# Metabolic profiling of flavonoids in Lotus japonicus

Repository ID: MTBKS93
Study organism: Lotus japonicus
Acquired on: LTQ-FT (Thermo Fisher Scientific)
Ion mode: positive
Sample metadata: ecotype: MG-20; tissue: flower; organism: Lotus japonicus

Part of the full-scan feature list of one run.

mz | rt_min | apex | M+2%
1121.5272 | 43.76 | 5.4e3 | -
549.2021 | 43.80 | 2.5e4 | -
445.2435 | 43.80 | 1.5e4 | -
229.1411 | 43.80 | 1.1e4 | -
224.7389 | 43.80 | 3.9e3 | -
609.2588 | 43.86 | 7.8e3 | -
559.3551 | 43.86 | 7.7e3 | -
203.0933 | 43.86 | 7.7e3 | -
503.2468 | 43.93 | 1.6e4 | -
767.2562 | 43.93 | 1.5e4 | -
984.4600 | 43.93 | 1.3e4 | -
235.1805 | 43.99 | 4.2e4 | -
294.2638 | 43.99 | 1.6e4 | -
367.2302 | 43.99 | 7.7e3 | -
374.5492 | 43.99 | 5.4e3 | -
449.1081 | 44.05 | 2.0e4 | -
787.3602 | 44.12 | 2.1e4 | -
507.3169 | 44.12 | 2.1e4 | -
547.3094 | 44.12 | 2.1e4 | -
224.1858 | 44.12 | 1.1e4 | -
367.2296 | 44.12 | 6.7e3 | -
551.8442 | 44.12 | 4.6e3 | -
235.1804 | 44.18 | 4.1e4 | -
376.0336 | 44.18 | 2.8e4 | -
540.9480 | 44.18 | 2.1e4 | -
374.8918 | 44.18 | 2.0e4 | -
1213.4528 | 44.18 | 1.8e4 | -
272.1914 | 44.18 | 1.1e4 | -
809.3409 | 44.18 | 8.9e3 | -
405.7107 | 44.18 | 6.2e3 | -
943.5272 | 44.24 | 2.9e4 | -
1075.3457 | 44.30 | 2.4e4 | -
1128.3929 | 44.30 | 1.8e4 | -
294.2637 | 44.30 | 1.4e4 | -
1045.3353 | 44.30 | 1.0e4 | -
297.5835 | 44.30 | 8.7e3 | -
207.1590 | 44.30 | 8.7e3 | -
1123.7946 | 44.30 | 5.9e3 | -
668.1398 | 44.41 | 3.5e4 | -
434.1105 | 44.41 | 2.3e4 | -
1133.3475 | 44.41 | 1.6e4 | -
217.0570 | 44.41 | 7.8e3 | -
216.5571 | 44.45 | 3.6e4 | -
1109.6638 | 44.45 | 2.0e4 | -
260.1129 | 44.45 | 1.6e4 | -
224.1855 | 44.45 | 8.9e3 | -
294.2639 | 44.49 | 2.1e4 | -
1123.8158 | 44.49 | 6.8e3 | -
235.1805 | 44.53 | 3.9e4 | -
1129.3965 | 44.53 | 1.1e4 | -
1093.3568 | 44.53 | 9.3e3 | -
420.5266 | 44.57 | 2.6e4 | -
866.3239 | 44.57 | 2.3e4 | -
615.3896 | 44.57 | 1.6e4 | -
577.1444 | 44.57 | 1.3e4 | -
451.2541 | 44.57 | 1.2e4 | -
631.3161 | 44.57 | 1.1e4 | -
473.2362 | 44.57 | 1.0e4 | -
210.4343 | 44.57 | 7.7e3 | -
632.2858 | 44.57 | 7.6e3 | -
210.4308 | 44.57 | 6.6e3 | -
1123.7967 | 44.57 | 5.4e3 | -
642.2872 | 44.61 | 4.2e4 | -
1272.5773 | 44.61 | 4.1e4 | -
315.6486 | 44.61 | 3.9e4 | -
1280.5611 | 44.61 | 3.4e4 | -
1284.0702 | 44.61 | 2.8e4 | -
420.5303 | 44.61 | 2.7e4 | -
1407.6448 | 44.61 | 2.6e4 | -
315.6463 | 44.61 | 2.4e4 | -
759.4323 | 44.61 | 2.1e4 | -
315.8995 | 44.61 | 2.0e4 | -
315.9003 | 44.61 | 1.7e4 | -
1440.7048 | 44.61 | 1.7e4 | -
641.7859 | 44.61 | 1.6e4 | -
550.7713 | 44.61 | 1.6e4 | -
315.3966 | 44.61 | 1.4e4 | -
1115.4858 | 44.61 | 1.4e4 | -
923.5014 | 44.61 | 1.3e4 | -
216.5578 | 44.61 | 1.1e4 | -
315.8963 | 44.61 | 1.1e4 | -
315.3997 | 44.61 | 7.7e3 | -
641.7742 | 44.61 | 6.2e3 | -
421.1958 | 44.61 | 5.2e3 | -
235.1805 | 44.66 | 4.0e4 | -
476.7380 | 44.66 | 3.2e4 | -
597.3790 | 44.66 | 2.8e4 | -
558.2674 | 44.66 | 2.8e4 | -
935.4648 | 44.66 | 2.2e4 | -
420.8706 | 44.66 | 1.6e4 | -
773.4116 | 44.66 | 1.5e4 | -
854.3767 | 44.66 | 1.4e4 | -
476.7323 | 44.66 | 1.3e4 | -
210.4325 | 44.66 | 7.2e3 | -
549.7666 | 44.66 | 7.1e3 | -
1101.6287 | 44.66 | 7.1e3 | -
624.2888 | 44.70 | 3.1e4 | -
577.1446 | 44.70 | 1.5e4 | -
658.2567 | 44.70 | 1.2e4 | -
627.3230 | 44.70 | 9.6e3 | -
288.5757 | 44.70 | 8.5e3 | -
388.7221 | 44.70 | 7.5e3 | -
297.5806 | 44.70 | 5.8e3 | -
559.8550 | 44.70 | 5.1e3 | -
249.2030 | 44.75 | 1.3e4 | -
267.2357 | 44.75 | 1.2e4 | -
552.3550 | 44.75 | 1.0e4 | -
1116.4887 | 44.75 | 8.3e3 | -
980.3768 | 44.80 | 3.6e4 | -
378.0301 | 44.80 | 2.5e4 | -
294.2639 | 44.80 | 1.6e4 | -
1442.2109 | 44.80 | 1.0e4 | -
229.1409 | 44.80 | 6.4e3 | -
985.3323 | 44.85 | 1.9e4 | -
795.3454 | 44.85 | 1.6e4 | -
288.5790 | 44.85 | 8.2e3 | -
1123.5367 | 44.85 | 6.5e3 | -
367.2376 | 44.85 | 5.8e3 | -
378.0454 | 44.85 | 3.8e3 | -
551.3364 | 44.91 | 6.3e3 | -
203.0954 | 44.97 | 7.1e3 | -
811.3964 | 45.01 | 1.1e4 | -
224.1857 | 45.01 | 9.7e3 | -
498.1908 | 45.01 | 8.1e3 | -
236.1839 | 45.01 | 8.0e3 | -
305.1438 | 45.01 | 7.8e3 | -
375.2242 | 45.01 | 7.1e3 | -
578.1468 | 45.01 | 7.0e3 | -
375.2300 | 45.01 | 7.0e3 | -
367.5642 | 45.01 | 5.8e3 | -
280.9244 | 45.01 | 4.2e3 | -
811.9202 | 45.07 | 3.8e4 | -
405.2083 | 45.07 | 2.0e4 | -
1123.7808 | 45.07 | 8.4e3 | -
270.1367 | 45.07 | 3.2e3 | -
551.8552 | 45.14 | 2.0e4 | -
610.2718 | 45.14 | 1.7e4 | -
595.1544 | 45.14 | 1.3e4 | -
288.5781 | 45.14 | 9.3e3 | -
559.3677 | 45.14 | 7.5e3 | -
1139.6070 | 45.14 | 4.8e3 | -
1124.5484 | 45.14 | 4.8e3 | -
563.3347 | 45.14 | 4.6e3 | -
1124.8066 | 45.14 | 4.5e3 | -
810.8953 | 45.20 | 2.7e4 | -
617.1484 | 45.20 | 2.1e4 | -
405.4594 | 45.20 | 1.5e4 | -
354.1912 | 45.20 | 1.3e4 | -
958.4227 | 45.20 | 1.1e4 | -
250.2095 | 45.20 | 9.5e3 | -
297.5839 | 45.20 | 6.9e3 | -
235.1805 | 45.26 | 4.3e4 | -
596.1697 | 45.26 | 3.4e4 | -
378.0302 | 45.26 | 2.4e4 | -
294.2639 | 45.26 | 1.5e4 | -
272.1912 | 45.26 | 1.4e4 | -
1121.7330 | 45.26 | 1.2e4 | -
897.4233 | 45.26 | 1.1e4 | -
1123.5180 | 45.26 | 6.3e3 | -
381.0358 | 45.32 | 1.1e4 | -
646.2642 | 45.32 | 6.0e3 | -
1122.5092 | 45.32 | 5.2e3 | -
1115.5300 | 45.38 | 2.1e4 | -
599.1378 | 45.38 | 1.6e4 | -
609.2584 | 45.38 | 8.0e3 | -
611.2747 | 45.38 | 5.0e3 | -
618.1520 | 45.38 | 4.9e3 | -
651.3035 | 45.44 | 4.1e4 | -
271.1851 | 45.44 | 1.8e4 | -
600.3597 | 45.44 | 1.4e4 | -
260.1128 | 45.44 | 1.3e4 | -
413.1786 | 45.44 | 1.2e4 | -
305.1425 | 45.44 | 1.0e4 | -
563.3359 | 45.44 | 4.5e3 | -
224.9355 | 45.44 | 3.7e3 | -
376.0332 | 45.51 | 2.5e4 | -
378.0305 | 45.51 | 2.3e4 | -
408.2232 | 45.51 | 1.7e4 | -
1101.7632 | 45.51 | 4.4e3 | -
826.3149 | 45.57 | 1.8e4 | -
272.1912 | 45.57 | 1.1e4 | -
367.2381 | 45.57 | 4.3e3 | -
559.3552 | 45.57 | 4.2e3 | -
957.5066 | 45.63 | 2.8e4 | -
294.2638 | 45.63 | 1.6e4 | -
668.2768 | 45.63 | 1.4e4 | -
380.0273 | 45.63 | 8.5e3 | -
810.3771 | 45.63 | 5.7e3 | -
496.2393 | 45.69 | 2.1e4 | -
625.8025 | 45.69 | 1.7e4 | -
267.2358 | 45.69 | 1.0e4 | -
1119.5603 | 45.76 | 2.4e4 | -
1267.5749 | 45.76 | 1.5e4 | -
455.3523 | 45.76 | 8.0e3 | -
1137.6959 | 45.76 | 7.5e3 | -
270.1397 | 45.76 | 4.4e3 | -
937.4808 | 45.82 | 2.5e4 | -
1237.5874 | 45.82 | 2.5e4 | -
645.2782 | 45.82 | 1.2e4 | -
281.1728 | 45.82 | 7.2e3 | -
